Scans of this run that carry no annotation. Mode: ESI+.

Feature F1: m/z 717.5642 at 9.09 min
255.2318=1.1%;269.2469=5.0%;283.2625=5.1%;297.2782=1.2%;717.5641=100.0%

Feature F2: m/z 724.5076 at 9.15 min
119.0856=100.0%;120.0888=9.5%

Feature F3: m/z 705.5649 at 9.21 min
81.0707=0.8%;85.0769=1.0%;95.0864=0.7%;295.2678=0.7%;439.2114=0.8%;495.2753=0.8%;551.3381=0.7%;607.4027=0.7%;705.5645=100.0%

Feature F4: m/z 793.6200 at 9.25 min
81.0708=1.5%;83.0864=1.1%;85.0770=1.3%;89.0604=0.9%;95.0855=2.0%;109.1025=1.1%;112.0871=2.2%;121.1025=1.3%;451.4589=1.0%;793.6166=100.0%

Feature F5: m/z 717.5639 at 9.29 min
95.0855=1.8%;110.0713=1.8%;111.0917=1.2%;112.0870=3.2%;255.2317=3.2%;269.2473=29.5%;270.2507=2.5%;283.2627=30.4%;284.2657=3.2%;297.2777=3.6%;717.5643=100.0%

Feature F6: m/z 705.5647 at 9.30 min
89.0605=0.5%;99.0927=0.7%;101.0711=1.3%;451.4501=2.6%;705.5641=100.0%

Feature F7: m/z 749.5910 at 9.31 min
81.0707=0.7%;95.0855=1.0%;121.1010=0.5%;451.4546=0.7%;479.4094=0.6%;493.4335=0.7%;507.4502=0.8%;749.5905=100.0%

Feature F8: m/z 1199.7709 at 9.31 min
203.1434=5.4%;219.1745=100.0%;220.1779=14.5%;629.3762=5.2%;629.5045=4.4%;630.3799=7.1%;630.5240=4.1%;631.5110=4.7%;921.5809=4.6%;922.5872=4.9%;1199.7740=66.8%

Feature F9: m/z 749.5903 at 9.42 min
81.0700=1.2%;95.0856=1.5%;97.1020=0.6%;109.1014=0.8%;121.1012=0.9%;135.1185=0.5%;184.0760=0.6%;479.4092=0.6%;493.3551=0.5%;507.4495=0.6%;749.5906=100.0%

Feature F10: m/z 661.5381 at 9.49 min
95.0865=0.6%;262.2532=1.6%;380.3968=0.6%;451.4586=0.5%;495.2666=0.8%;551.3361=0.5%;661.5377=100.0%

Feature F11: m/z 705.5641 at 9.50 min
704.5695=0.5%;705.5638=100.0%

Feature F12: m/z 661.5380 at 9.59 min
262.2566=0.7%;661.5378=100.0%

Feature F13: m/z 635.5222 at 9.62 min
634.5094=4.5%;635.5217=100.0%

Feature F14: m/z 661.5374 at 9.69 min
661.4312=3.6%;661.5372=100.0%

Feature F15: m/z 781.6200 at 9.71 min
81.0698=1.2%;83.0863=1.0%;95.0864=1.0%;97.1020=0.8%;109.1018=0.6%;135.1179=0.7%;283.2669=1.1%;284.2703=0.7%;525.3754=1.4%;781.6162=100.0%

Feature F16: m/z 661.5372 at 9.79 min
81.0702=0.8%;95.0863=0.7%;109.1022=0.7%;383.1459=0.5%;408.4267=0.6%;439.2022=0.8%;495.2654=1.2%;551.3367=0.6%;661.5377=100.0%

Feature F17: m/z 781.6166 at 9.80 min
81.0708=1.1%;95.0858=1.6%;109.1018=0.8%;121.1019=0.6%;135.1173=0.6%;525.3835=1.2%;781.6169=100.0%

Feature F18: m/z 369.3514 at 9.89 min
81.0700=52.5%;83.0856=30.3%;93.0698=19.0%;95.0855=69.2%;97.1012=25.3%;105.0698=19.9%;107.0854=25.6%;109.1012=64.4%;119.0855=18.1%;121.1011=26.7%;123.1167=27.6%;133.1011=25.5%;135.1167=58.3%;147.1168=100.0%;149.1326=27.6%;161.1324=78.3%;175.1482=34.2%;189.1638=15.8%;215.1794=21.1%;243.2102=15.2%;259.2415=15.2%;324.3253=24.9%

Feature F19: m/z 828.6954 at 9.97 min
81.0700=5.0%;95.0855=5.2%;184.0733=5.8%;281.2466=6.5%;309.2780=100.0%;310.2813=21.5%;311.2926=5.0%;337.3158=5.4%

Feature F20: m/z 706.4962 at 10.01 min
327.0774=12.7%;383.1406=34.6%;384.1437=9.1%;439.2029=64.2%;440.2064=19.7%;495.2656=100.0%;496.2687=37.4%;497.2720=4.0%;551.3280=49.3%;552.3314=20.9%;607.3908=51.6%;608.3943=25.9%;609.3976=4.1%;663.4532=34.3%;664.4570=20.5%

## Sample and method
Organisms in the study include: Homo sapiens, Propionibacterium acnes
Acquired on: Q Exactive
Study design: Hair follicle extracts were analysed to detect propimycin, a cyclic peptide potentially produced by Propionibacterium acnes in skin pores. Untargeted LC-MS was combined with targeted analysis. Samples include patient follicle extracts, colony samples, blanks and standards.
Preparation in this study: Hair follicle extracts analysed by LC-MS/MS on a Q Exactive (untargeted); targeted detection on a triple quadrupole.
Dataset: hair follicles propimycin detection
